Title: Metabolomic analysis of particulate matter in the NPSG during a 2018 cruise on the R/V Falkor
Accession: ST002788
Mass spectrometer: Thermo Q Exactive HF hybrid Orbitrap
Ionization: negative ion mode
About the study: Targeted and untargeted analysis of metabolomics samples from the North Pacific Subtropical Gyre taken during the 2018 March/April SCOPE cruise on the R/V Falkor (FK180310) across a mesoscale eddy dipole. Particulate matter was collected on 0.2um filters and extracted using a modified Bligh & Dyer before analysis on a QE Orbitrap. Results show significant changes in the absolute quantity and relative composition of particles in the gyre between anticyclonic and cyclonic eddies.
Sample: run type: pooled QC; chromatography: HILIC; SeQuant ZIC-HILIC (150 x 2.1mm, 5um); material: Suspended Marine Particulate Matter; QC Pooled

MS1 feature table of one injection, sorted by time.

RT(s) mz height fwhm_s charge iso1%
105 227.129 1.9e5 58 - -
105 231.124 1.2e5 30 - -
105 125.899 1.2e5 11 - -
105 211.097 1.5e5 7 - -
107 61.009 1.8e5 9 - -
107 122.060 9.3e4 7 - -
107 95.979 5.0e5 442 - -
107 215.165 1.8e5 42 - -
107 124.998 1.7e5 56 - -
107 199.134 1.6e5 99 - -
107 286.923 1.1e5 13 - -
107 158.008 1.0e5 11 - -
108 60.957 2.2e5 12 - -
108 235.082 1.3e5 14 - -
108 225.113 1.1e5 27 - -
108 96.959 1.1e5 12 - -
109 60.870 4.1e5 10 - -
109 242.176 2.6e5 7 - -
109 96.056 1.5e5 13 - -
109 213.113 1.3e5 7 - -
109 60.979 1.3e5 8 - -
109 243.160 8.0e4 5 - -
110 129.091 3.5e5 25 - -
110 245.140 1.8e5 58 - -
110 60.973 1.8e5 9 - -
110 139.076 1.2e5 4 - -
111 241.108 2.4e5 31 - -
111 165.019 1.5e5 48 - -
111 60.980 1.4e5 5 - -
111 249.098 1.3e5 15 - -
111 215.129 9.9e4 7 - -
113 68.013 5.3e5 4 - -
113 65.013 5.2e5 7 - -
113 107.043 3.6e5 21 - -
113 163.062 3.4e5 13 - -
113 95.024 1.8e5 21 - -
113 111.019 1.4e5 23 - -
113 255.124 7.7e4 5 - -
114 383.096 2.7e5 7 - -
114 311.169 1.8e5 18 - -
